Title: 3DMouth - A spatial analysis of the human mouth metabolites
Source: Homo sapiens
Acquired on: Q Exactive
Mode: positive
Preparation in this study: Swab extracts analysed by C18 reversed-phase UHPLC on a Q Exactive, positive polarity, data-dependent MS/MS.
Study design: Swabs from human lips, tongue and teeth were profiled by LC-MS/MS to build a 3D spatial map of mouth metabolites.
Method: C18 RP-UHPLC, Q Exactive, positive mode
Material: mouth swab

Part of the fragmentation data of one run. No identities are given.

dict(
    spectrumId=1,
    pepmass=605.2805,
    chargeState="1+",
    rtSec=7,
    MZ=[83.050,111.046,155.072,173.084,217.107,330.411,335.365,389.183,474.820],
    I=[6,17,100,31,40,5,4,5,5]
)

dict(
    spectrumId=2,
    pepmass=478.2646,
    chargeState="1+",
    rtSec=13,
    MZ=[111.045,115.153,134.048,155.072,156.075,173.083,217.110,327.833,389.186,433.205,434.219,478.266],
    I=[10,6,6,89,12,30,23,6,7,100,31,67]
)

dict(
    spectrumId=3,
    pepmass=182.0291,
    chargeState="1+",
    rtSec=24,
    MZ=[113.964,116.966,122.060,130.982,131.974,136.076,141.959,144.997,156.997,159.013,159.969,160.014,161.009,165.066],
    I=[38,15,5,18,18,7,7,14,7,100,9,11,5,6]
)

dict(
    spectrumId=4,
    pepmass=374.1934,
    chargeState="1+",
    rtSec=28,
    MZ=[149.071,166.097,167.084,167.103,192.076,193.083,209.103],
    I=[100,100,13,12,58,5,46]
)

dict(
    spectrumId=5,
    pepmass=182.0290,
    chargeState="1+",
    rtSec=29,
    MZ=[90.948,113.964,116.966,122.060,123.092,130.982,131.974,136.076,141.958,144.997,155.975,156.998,158.977,159.013,159.969,160.014,161.009,165.066],
    I=[7,100,16,7,9,27,46,5,18,13,5,8,7,96,22,11,5,7]
)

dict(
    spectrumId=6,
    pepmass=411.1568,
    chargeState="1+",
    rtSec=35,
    MZ=[217.069,218.073,411.162],
    I=[100,11,53]
)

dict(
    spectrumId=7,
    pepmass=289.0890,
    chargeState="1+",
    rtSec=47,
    MZ=[84.961,86.097,155.071,187.060,227.785,232.073,245.065,245.299,264.049,267.886,271.035],
    I=[14,59,31,100,16,17,21,18,19,30,80]
)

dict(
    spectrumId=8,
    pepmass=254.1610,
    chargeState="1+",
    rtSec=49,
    MZ=[149.071,192.077,193.080,209.103,210.106],
    I=[8,100,11,58,7]
)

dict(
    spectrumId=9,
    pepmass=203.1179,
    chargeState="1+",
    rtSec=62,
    MZ=[83.050,84.960,101.060,111.044,112.049,123.082,129.055,130.059,139.983,144.082,146.060,146.963,146.998,147.065,159.091,163.943,175.089,181.954,185.074,186.077,187.089,188.070,203.121],
    I=[7,7,18,23,2,1,19,1,1,1,9,2,2,7,12,3,2,2,2,2,2,12,100]
)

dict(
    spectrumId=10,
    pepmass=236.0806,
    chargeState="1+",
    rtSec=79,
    MZ=[87.045,111.046,149.073,155.072,163.030,169.933,173.083,181.039,183.912,185.930,193.101,201.922,203.939,213.922,214.089,214.926,219.933,231.933,236.084],
    I=[4,10,7,34,18,18,9,4,27,5,7,23,21,100,10,7,12,16,42]
)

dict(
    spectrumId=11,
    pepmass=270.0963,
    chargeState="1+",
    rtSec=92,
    MZ=[89.061,103.077,106.067,108.070,123.092,124.097,149.071,156.175,186.224,192.913,270.100],
    I=[4,4,5,5,100,5,7,5,5,4,36]
)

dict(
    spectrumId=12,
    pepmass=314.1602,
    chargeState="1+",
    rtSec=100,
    MZ=[102.092,106.065,108.069,123.092,124.095,149.071,166.097,271.155,314.160],
    I=[10,4,4,100,8,26,7,4,5]
)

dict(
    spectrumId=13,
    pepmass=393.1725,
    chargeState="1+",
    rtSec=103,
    MZ=[85.069,94.903,130.007,140.070,149.023,150.027,151.029,155.072,167.036,173.082,243.938,349.153,353.395,382.665,386.159,393.172],
    I=[1,1,1,7,24,15,2,2,2,1,1,2,1,1,2,100]
)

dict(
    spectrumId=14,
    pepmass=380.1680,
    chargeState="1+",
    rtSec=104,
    MZ=[214.062,327.238,363.146],
    I=[100,19,69]
)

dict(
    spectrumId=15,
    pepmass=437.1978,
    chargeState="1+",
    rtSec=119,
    MZ=[140.070,155.072,156.075,165.049,173.083,274.737,291.835,437.199],
    I=[2,5,2,1,3,1,2,100]
)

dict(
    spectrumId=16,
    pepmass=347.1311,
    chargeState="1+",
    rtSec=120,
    MZ=[136.064,155.072,187.059,245.103,259.082,303.111,347.131],
    I=[1,1,1,1,3,3,100]
)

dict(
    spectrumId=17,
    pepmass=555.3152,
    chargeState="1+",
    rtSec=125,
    MZ=[145.075,189.066,289.122,289.152,290.155],
    I=[13,6,5,100,17]
)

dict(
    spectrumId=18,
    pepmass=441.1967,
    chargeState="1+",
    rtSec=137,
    MZ=[89.061,103.040,103.076,115.004,133.087,140.069,209.094,209.964,230.802,293.142,294.144,319.116,320.124,441.201],
    I=[2,1,1,1,2,2,2,1,1,5,1,20,5,100]
)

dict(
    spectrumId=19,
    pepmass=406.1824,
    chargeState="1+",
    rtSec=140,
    MZ=[155.070,163.030,173.083,217.109,251.080,273.069,319.083,319.116,320.120,361.123,389.181,406.184],
    I=[16,4,6,2,10,6,3,53,10,4,19,100]
)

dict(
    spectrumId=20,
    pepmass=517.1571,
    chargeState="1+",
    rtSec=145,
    MZ=[301.059,302.062,319.070,320.073],
    I=[100,15,31,5]
)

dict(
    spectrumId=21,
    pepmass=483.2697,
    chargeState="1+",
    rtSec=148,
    MZ=[83.086,149.071,167.081,168.085,249.159],
    I=[21,13,100,10,13]
)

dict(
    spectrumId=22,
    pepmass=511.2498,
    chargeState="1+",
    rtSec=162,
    MZ=[510.264,511.251],
    I=[4,100]
)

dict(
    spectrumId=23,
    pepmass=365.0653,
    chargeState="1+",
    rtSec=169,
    MZ=[84.960,100.991,119.002,137.012,145.017,163.028,164.031,181.038,191.023,192.026,209.033,365.065],
    I=[8,6,15,6,9,94,5,25,100,6,18,33]
)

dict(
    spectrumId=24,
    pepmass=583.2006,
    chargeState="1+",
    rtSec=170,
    MZ=[303.095,304.098],
    I=[100,18]
)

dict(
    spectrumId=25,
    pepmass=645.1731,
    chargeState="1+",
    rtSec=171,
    MZ=[119.002,145.017,163.028,181.038,191.023,192.026,209.033,365.065,366.068,383.076],
    I=[7,8,67,17,100,7,16,97,18,17]
)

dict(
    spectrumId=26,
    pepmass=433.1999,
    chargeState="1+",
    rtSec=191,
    MZ=[83.050,111.044,127.075,129.055,155.070,156.073,173.081,217.107,389.180,433.205],
    I=[7,15,5,4,100,10,21,15,8,7]
)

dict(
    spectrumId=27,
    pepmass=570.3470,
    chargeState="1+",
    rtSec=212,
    MZ=[83.050,87.045,89.060,99.044,101.060,111.044,127.075,129.055,133.086,137.060,155.070,156.073,173.081,174.084,199.096,217.107,218.110,261.133,262.136,305.159,525.290,570.348],
    I=[9,4,36,8,5,20,6,7,16,8,100,22,55,11,5,25,7,24,8,8,4,16]
)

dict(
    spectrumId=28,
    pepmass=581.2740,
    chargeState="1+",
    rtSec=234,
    MZ=[83.050,111.044,127.075,129.055,149.071,155.070,156.073,173.081,175.050,175.087,193.097,213.102,215.118,217.107,231.112,232.116,241.097,259.107,260.111,261.133,285.123,303.133,347.159,365.170,433.207,475.206,495.277,519.234,537.243,563.257,581.267],
    I=[9,27,4,4,13,100,10,23,11,6,21,14,6,15,23,4,9,75,13,5,6,14,4,9,8,10,12,5,5,6,19]
)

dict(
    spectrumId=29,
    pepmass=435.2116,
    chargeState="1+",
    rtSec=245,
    MZ=[83.050,111.044,112.048,127.075,155.070,156.073,157.075,173.081,174.084,217.107,218.110,390.183,435.212],
    I=[10,22,9,6,100,63,12,20,14,11,11,8,14]
)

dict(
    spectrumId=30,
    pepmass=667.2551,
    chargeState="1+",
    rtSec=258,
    MZ=[89.060,103.076,111.044,133.086,149.073,155.070,156.076,163.030,173.081,217.107,219.076,238.100,243.074,273.069,277.099,321.122,342.115,343.124,346.107,346.146,347.155,365.155,367.146,433.215,493.213,501.186,519.195,623.281,667.259],
    I=[2,2,1,1,1,6,1,1,1,1,1,1,1,1,1,1,10,1,1,15,1,1,1,1,2,1,2,1,100]
)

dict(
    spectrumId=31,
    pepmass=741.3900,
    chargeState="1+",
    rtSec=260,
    MZ=[83.050,89.060,111.044,127.075,133.086,137.060,155.070,156.073,173.081,199.096,217.107,261.133,389.180,433.206,477.233],
    I=[7,25,19,5,11,7,100,9,36,5,26,12,9,7,4]
)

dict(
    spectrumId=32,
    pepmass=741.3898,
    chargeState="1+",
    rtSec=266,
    MZ=[83.050,89.060,111.044,127.076,129.055,133.086,137.060,155.070,156.073,173.081,199.096,217.107,261.133,389.181,433.207],
    I=[7,25,18,5,6,11,7,100,9,37,5,23,12,9,6]
)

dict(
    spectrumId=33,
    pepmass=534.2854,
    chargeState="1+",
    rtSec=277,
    MZ=[83.050,89.060,103.076,111.044,113.060,121.101,129.055,131.085,133.086,147.101,149.096,150.100,155.070,156.074,173.081,174.084,177.091,177.112,193.122,195.101,217.107,221.117,239.127,261.133,301.164,363.106,455.226,473.238,499.253,517.264,518.267,519.270],
    I=[5,25,27,33,7,10,5,5,16,11,53,5,94,9,39,4,15,4,6,9,35,6,15,9,5,6,6,8,9,100,35,5]
)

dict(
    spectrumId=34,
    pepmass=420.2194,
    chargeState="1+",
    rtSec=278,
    MZ=[83.050,84.053,101.060,102.063,111.044,112.048,113.049,123.092,127.075,129.055,130.058,131.059,147.065,155.070,156.074,157.075,158.078,173.081,174.084,175.086,176.089,183.101,217.107,218.110,219.112,220.115,227.128,228.083,228.131,229.133,346.157,347.159,348.162,375.191,420.220],
    I=[17,5,16,5,56,23,7,6,6,27,12,5,8,100,63,42,6,72,52,44,7,5,33,32,38,7,4,4,4,5,7,26,7,4,16]
)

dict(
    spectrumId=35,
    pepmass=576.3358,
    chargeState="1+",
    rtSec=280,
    MZ=[83.086,103.076,123.092,149.071,167.081,168.085,315.145,359.134,360.138,441.213,442.216],
    I=[7,5,16,17,100,9,5,46,10,16,6]
)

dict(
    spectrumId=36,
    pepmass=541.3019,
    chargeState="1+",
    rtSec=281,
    MZ=[83.086,89.060,103.076,123.092,149.071,155.070,167.081,168.085,173.081,217.107,315.145,359.135,360.138,441.213],
    I=[8,4,5,17,18,10,100,10,7,4,5,39,9,6]
)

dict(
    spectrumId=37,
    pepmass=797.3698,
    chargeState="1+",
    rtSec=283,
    MZ=[83.050,111.044,129.055,149.071,155.070,156.073,173.081,174.084,175.050,193.097,213.102,217.107,218.110,231.113,241.097,259.107,260.111,261.134,285.123,303.133,365.170,389.181,433.207,434.210,475.207,797.369],
    I=[8,20,6,8,100,12,32,5,5,15,8,26,5,11,7,40,7,5,5,11,5,5,7,5,7,13]
)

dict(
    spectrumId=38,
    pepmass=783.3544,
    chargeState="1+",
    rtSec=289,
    MZ=[83.050,89.060,99.045,101.060,103.076,111.044,123.082,129.055,149.071,155.070,156.074,173.081,174.084,175.050,185.081,192.079,193.097,213.102,217.107,218.114,219.076,229.107,231.117,259.108,260.115,261.133,333.150,365.170,389.180,401.180,402.183,433.206,617.278,618.284,765.358,783.355],
    I=[9,6,11,7,6,46,5,18,22,100,7,52,5,7,20,4,13,8,43,5,6,9,7,26,4,6,5,12,8,23,5,13,28,11,4,13]
)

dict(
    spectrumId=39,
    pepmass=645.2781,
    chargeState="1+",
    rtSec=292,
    MZ=[155.070,251.080,273.064,322.117,344.130,345.133,361.117],
    I=[30,11,6,9,100,5,4]
)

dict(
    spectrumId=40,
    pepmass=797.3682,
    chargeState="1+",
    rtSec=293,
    MZ=[83.050,111.044,129.055,149.071,155.070,156.073,173.081,175.050,193.097,213.102,215.118,217.107,231.113,241.097,259.107,260.111,261.134,285.123,303.133,365.170,433.206,475.207,519.233,797.369],
    I=[7,22,5,10,100,9,23,8,18,11,4,20,19,8,57,10,4,4,16,7,7,7,4,10]
)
